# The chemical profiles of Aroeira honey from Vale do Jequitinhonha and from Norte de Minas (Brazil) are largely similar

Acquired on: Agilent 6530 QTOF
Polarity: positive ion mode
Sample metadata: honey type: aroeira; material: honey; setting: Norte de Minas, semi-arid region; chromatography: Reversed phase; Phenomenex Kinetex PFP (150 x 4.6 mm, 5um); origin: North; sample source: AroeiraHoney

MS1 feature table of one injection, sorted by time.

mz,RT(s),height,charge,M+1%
111.008,149,1.2e3,-,-
197.082,149,9.6e2,-,-
567.192,150,3.2e3,-,-
101.023,150,3.1e3,-,-
195.065,150,3.1e3,-,-
901.281,150,3.1e3,1,49
243.087,150,2.7e3,-,-
729.245,150,2.6e3,1,34
183.064,150,2.6e3,-,-
137.023,150,2.4e3,-,-
649.218,150,2.4e3,1,29
114.056,150,2.3e3,-,-
159.076,150,2.0e3,-,-
351.109,150,2.0e3,-,-
405.138,150,1.9e3,-,-
103.039,150,1.9e3,-,-
492.140,150,1.8e3,-,-
131.050,150,1.7e3,-,-
196.063,150,1.4e3,-,-
293.125,150,1.3e3,-,-
891.299,150,1.2e3,-,-
775.245,150,1.1e3,-,-
973.322,150,1.0e3,-,-
157.050,150,9.5e2,-,-
369.118,150,2.8e3,-,-
559.166,150,2.7e3,-,-
121.061,150,2.3e3,-,-
421.135,150,1.8e3,-,-
143.034,150,1.8e3,-,-
326.117,150,1.8e3,-,-
141.055,150,1.7e3,-,-
167.071,150,1.7e3,-,-
919.293,150,1.4e3,-,-
333.092,150,1.4e3,-,-
378.170,150,9.5e2,-,-
133.061,151,2.2e3,-,-
1063.334,151,1.6e3,-,-
124.047,151,1.5e3,-,-
230.075,151,1.5e3,-,-
167.035,151,1.2e3,-,-
653.190,151,2.9e3,-,-
113.023,151,2.7e3,-,-
294.118,151,2.4e3,-,-
186.078,151,1.8e3,-,-
759.240,151,9.3e2,-,-
687.178,152,3.7e3,1,41
1319.411,152,2.3e3,1,67
828.298,152,1.1e3,-,-
1643.516,152,1.1e3,-,-
282.112,152,3.7e3,-,-
1157.359,152,3.6e3,1,49
296.134,152,2.4e3,-,-
667.247,152,1.4e3,-,-
100.077,153,1.6e3,-,-
1015.306,153,1.6e3,-,-
1481.466,153,1.5e3,1,73
254.113,153,1.2e3,-,-
166.058,153,1.9e3,-,-
1177.350,153,1.6e3,-,-
330.114,153,1.5e3,-,-
349.127,153,1.4e3,-,-
1172.359,153,1.3e3,2,73
331.058,153,1.2e3,-,-
412.180,153,1.1e3,-,-
1253.380,153,9.2e2,-,-
1082.326,153,9.2e2,-,-
338.157,154,3.6e3,-,-
166.055,154,2.8e3,-,-
370.588,154,1.6e3,-,-
929.789,154,1.3e3,-,-
1176.373,154,1.3e3,-,-
205.080,154,1.2e3,-,-
186.075,154,1.1e3,-,-
856.245,154,1.1e3,-,-
854.254,154,1.1e3,-,-
693.188,154,1.0e3,-,-
303.121,154,9.5e2,-,-
622.168,154,3.2e3,2,44
354.608,154,2.5e3,-,-
228.088,154,2.3e3,-,-
186.969,154,2.2e3,-,-
320.146,154,2.1e3,-,-
687.721,154,2.1e3,2,67
385.092,154,2.1e3,-,-
371.084,154,2.0e3,-,-
1033.306,154,1.8e3,-,-
686.706,154,1.7e3,-,-
369.030,154,1.6e3,-,-
155.021,154,1.6e3,-,-
1091.329,154,1.5e3,2,71
1262.388,154,1.2e3,2,103
125.068,154,1.1e3,-,-
445.126,154,1.0e3,-,-
274.076,155,3.6e3,-,-
871.251,155,3.2e3,1,38
210.077,155,2.7e3,-,-
606.188,155,2.6e3,-,-
259.039,155,2.4e3,-,-
1100.338,155,2.1e3,2,96
947.285,155,2.1e3,-,-
444.169,155,2.0e3,-,-
184.073,155,1.9e3,-,-
264.077,155,1.8e3,-,-
124.998,155,1.8e3,-,-
280.100,155,1.8e3,-,-
901.212,155,1.7e3,-,-
548.150,155,1.6e3,-,-
298.112,155,1.6e3,-,-
577.106,155,1.4e3,-,-
1010.304,155,1.3e3,2,81
261.028,155,1.2e3,-,-
174.971,155,1.1e3,-,-
678.209,155,9.2e2,-,-
335.094,155,3.2e3,-,-
114.091,155,3.1e3,-,-
428.173,155,2.1e3,-,-
142.086,155,1.8e3,-,-
460.157,155,1.8e3,-,-
308.135,155,1.4e3,-,-
277.049,155,1.4e3,-,-
930.793,155,1.3e3,-,-
306.119,155,1.2e3,-,-
923.011,155,1.1e3,-,-
1108.326,155,1.1e3,2,96
1343.917,155,9.0e2,2,96
929.283,156,2.3e3,-,-
1181.363,156,1.9e3,2,86
848.254,156,1.7e3,2,95
490.159,156,1.5e3,-,-
1011.309,156,1.4e3,-,-
1343.410,156,1.4e3,1,63
439.142,156,1.3e3,-,-
1337.421,156,1.3e3,-,-
783.221,156,1.2e3,-,-
1189.351,156,1.2e3,-,-
536.218,156,1.0e3,-,-
356.146,156,2.4e3,-,-
1175.370,157,2.5e3,-,-
1038.309,157,2.1e3,-,-
1035.302,157,1.3e3,-,-
1038.809,157,1.2e3,-,-
786.720,157,1.0e3,-,-
415.123,157,1.5e3,-,-
1643.513,157,9.8e2,-,-
184.070,158,2.2e3,-,-
602.230,158,2.0e3,-,-
711.148,158,1.4e3,-,-
1273.410,158,1.2e3,-,-
1288.387,158,2.5e3,2,94
1021.830,158,2.2e3,-,-
1272.909,158,1.9e3,-,-
729.163,158,1.8e3,-,-
1355.431,158,1.6e3,-,-
151.038,158,1.4e3,-,-
644.237,158,1.4e3,-,-
773.108,158,9.9e2,-,-
1361.425,159,2.7e3,2,112
769.747,159,1.8e3,-,-
140.069,159,1.6e3,-,-
1369.417,159,1.5e3,2,112
156.077,159,1.3e3,-,-
649.175,159,1.3e3,-,-
1532.482,159,1.1e3,2,115
710.201,159,2.6e3,1,62
1063.264,159,2.4e3,1,47
849.267,160,3.3e3,2,96
516.662,160,3.1e3,2,57
1198.355,160,2.9e3,2,101
1101.351,160,2.8e3,2,122
549.094,160,2.5e3,1,41
1182.378,160,2.3e3,-,-
696.211,160,2.0e3,-,-
549.139,160,1.9e3,-,-
345.104,160,1.8e3,-,-
1442.452,160,1.8e3,2,101
124.076,160,1.7e3,-,-
414.150,160,1.6e3,-,-
469.114,160,1.5e3,-,-
931.300,160,1.5e3,-,-
1193.377,160,1.5e3,-,-
891.207,160,1.2e3,-,-
531.137,160,1.1e3,-,-
946.273,160,3.3e3,2,85
439.056,160,3.2e3,-,-
1271.398,160,3.1e3,2,120
280.094,160,2.6e3,-,-
930.300,160,2.4e3,2,59
300.116,160,2.2e3,-,-
1027.301,160,1.9e3,2,65
1279.387,160,1.7e3,2,83
387.038,160,1.7e3,-,-
1182.882,160,1.6e3,-,-
1352.423,160,1.6e3,2,93
286.095,160,1.6e3,-,-
1263.398,160,1.2e3,-,-
444.627,160,1.2e3,-,-
1523.478,160,1.1e3,2,130
266.124,160,1.1e3,-,-
1517.487,160,9.6e2,-,-
499.075,160,9.3e2,-,-
597.188,161,3.3e3,2,60
234.135,161,3.3e3,-,-
316.114,161,2.9e3,-,-
288.110,161,2.5e3,-,-
867.243,161,2.2e3,-,-
511.129,161,2.0e3,-,-
287.125,161,1.8e3,-,-
678.216,161,1.7e3,-,-
305.081,161,1.7e3,-,-
442.108,161,1.7e3,-,-
382.136,161,1.7e3,-,-
351.071,161,1.5e3,-,-
423.082,161,1.5e3,-,-
298.104,161,1.4e3,-,-
367.166,161,1.2e3,-,-
540.227,161,1.2e3,-,-
469.069,161,1.2e3,-,-
558.090,161,1.2e3,-,-
272.115,161,1.1e3,-,-
627.111,161,9.8e2,-,-
511.173,161,9.8e2,-,-
205.079,161,9.7e2,-,-
246.131,161,9.3e2,-,-
767.228,161,3.1e3,2,67
694.190,161,2.5e3,-,-
396.187,161,2.5e3,-,-
354.108,161,2.4e3,-,-
188.091,161,2.0e3,-,-
379.033,161,1.9e3,-,-
379.179,161,1.9e3,-,-
394.171,161,1.8e3,-,-
721.148,161,1.7e3,-,-
775.216,161,1.6e3,-,-
508.163,161,1.6e3,-,-
298.109,161,1.4e3,-,-
451.612,161,1.4e3,-,-
531.082,161,1.3e3,-,-
200.128,161,9.5e2,-,-
444.127,162,3.3e3,-,-
1014.318,162,3.0e3,-,-
261.029,162,2.8e3,-,-
515.144,162,2.8e3,-,-
264.076,162,2.7e3,-,-
289.051,162,2.4e3,-,-
126.092,162,2.1e3,-,-
280.056,162,1.7e3,-,-
523.132,162,1.4e3,-,-
207.029,162,1.3e3,-,-
264.142,162,1.3e3,-,-
274.131,162,1.2e3,-,-
741.153,162,9.2e2,-,-
397.043,162,3.5e3,-,-
614.178,162,3.4e3,2,48
579.099,162,3.2e3,1,25
502.153,162,2.9e3,-,-
641.098,162,2.8e3,-,-
354.103,162,2.7e3,-,-
289.001,162,2.4e3,-,-
369.030,162,2.3e3,-,-
136.040,162,2.1e3,-,-
245.051,162,2.0e3,-,-
361.080,162,1.9e3,-,-
533.143,162,1.9e3,2,45
301.049,162,1.7e3,-,-
657.073,162,1.6e3,-,-
241.029,162,1.6e3,-,-
211.018,162,1.4e3,-,-
1047.291,162,1.4e3,-,-
255.072,162,1.2e3,-,-
595.075,162,1.1e3,-,-
622.166,162,1.0e3,-,-
295.011,163,2.3e3,-,-
139.093,163,1.8e3,-,-
370.085,163,1.7e3,-,-
257.052,163,1.4e3,-,-
174.043,163,1.3e3,-,-
275.994,163,1.2e3,-,-
190.105,163,1.1e3,-,-
364.096,163,1.0e3,-,-
141.002,163,9.1e2,-,-
625.121,163,9.0e2,-,-
182.996,163,3.5e3,-,-
291.039,163,2.9e3,-,-
368.113,163,2.5e3,-,-
158.082,163,2.4e3,-,-
199.019,163,2.1e3,-,-
739.159,163,1.9e3,-,-
387.041,163,1.6e3,-,-
533.153,163,1.6e3,-,-
131.017,163,1.3e3,-,-
192.042,163,1.2e3,-,-
387.089,163,1.1e3,-,-
433.020,164,3.0e3,-,-
167.023,164,2.9e3,-,-
122.096,164,2.6e3,-,-
759.162,164,1.6e3,-,-
171.021,164,1.6e3,-,-
435.015,164,1.5e3,-,-
231.018,164,1.4e3,-,-
247.079,164,1.4e3,-,-
463.072,164,1.4e3,-,-
200.093,164,1.2e3,-,-
132.102,164,1.2e3,-,-
144.023,164,1.2e3,-,-
102.998,164,1.0e3,-,-
198.969,164,3.7e3,-,-
277.050,164,3.1e3,-,-
146.023,164,2.5e3,-,-
382.083,164,2.5e3,-,-
275.067,164,1.6e3,-,-
302.141,164,1.2e3,-,-
101.023,164,1.2e3,-,-
112.993,164,1.2e3,-,-
445.085,164,9.5e2,-,-
234.990,165,3.5e3,-,-
307.011,165,2.7e3,-,-
161.027,165,2.6e3,-,-
124.992,165,2.6e3,-,-
110.070,165,2.5e3,-,-
229.029,165,2.0e3,-,-
234.144,165,1.9e3,-,-
272.966,165,1.8e3,-,-
183.050,165,1.8e3,-,-
423.076,165,1.3e3,-,-
126.968,165,1.1e3,-,-
221.019,165,1.1e3,-,-
187.078,165,9.6e2,-,-
114.948,165,3.6e3,-,-
281.572,165,3.5e3,-,-
249.034,165,1.9e3,-,-
110.012,165,1.8e3,-,-
417.047,165,1.6e3,-,-
259.111,165,1.5e3,-,-
156.959,165,1.4e3,-,-
224.986,165,1.2e3,-,-
223.063,165,1.2e3,-,-
219.018,166,3.6e3,-,-
140.063,166,2.8e3,-,-
331.061,166,2.6e3,-,-
337.022,166,2.5e3,-,-
597.110,166,2.4e3,-,-
137.018,166,2.3e3,-,-
173.028,166,2.0e3,-,-
110.010,166,1.7e3,-,-
243.018,166,1.6e3,-,-
589.126,166,1.5e3,-,-
265.050,166,1.4e3,-,-
319.142,166,1.1e3,-,-
462.165,166,1.1e3,-,-
367.031,166,9.3e2,-,-
125.021,166,3.0e3,-,-
185.039,166,2.6e3,-,-
272.964,166,2.1e3,-,-
101.007,166,1.6e3,-,-
243.014,166,1.6e3,-,-
273.027,166,1.3e3,-,-
313.049,166,1.2e3,-,-
453.026,166,9.5e2,-,-
265.024,167,2.0e3,-,-
378.172,167,2.0e3,-,-
170.034,167,1.3e3,-,-
215.013,167,1.2e3,-,-
272.110,167,1.0e3,-,-
152.986,167,3.1e3,-,-
585.118,167,1.5e3,-,-
391.282,167,1.3e3,-,-
577.155,167,1.3e3,-,-
210.969,167,1.2e3,-,-
183.026,167,1.2e3,-,-
325.071,167,1.2e3,-,-
325.024,167,1.0e3,-,-
206.045,168,3.0e3,-,-
185.035,168,2.0e3,-,-
241.945,168,1.6e3,-,-
156.022,168,1.2e3,-,-
217.026,168,9.8e2,-,-
197.033,168,9.7e2,-,-
249.030,168,2.4e3,-,-
321.050,168,2.4e3,-,-
204.979,168,1.2e3,-,-
149.059,168,1.2e3,-,-
296.575,168,1.1e3,-,-
416.163,168,9.9e2,-,-
189.009,169,3.6e3,-,-
198.112,169,2.4e3,-,-
112.076,169,2.1e3,-,-
110.048,169,2.1e3,-,-
241.032,169,1.4e3,-,-
627.119,169,1.2e3,-,-
325.074,169,1.1e3,-,-
234.097,169,9.7e2,-,-
157.047,169,9.2e2,-,-
124.040,169,2.4e3,-,-
295.060,169,2.3e3,-,-
415.103,169,1.8e3,-,-
397.091,169,1.8e3,-,-
205.031,169,1.5e3,-,-
289.049,169,1.4e3,-,-
129.011,169,1.3e3,-,-
585.113,169,1.3e3,-,-
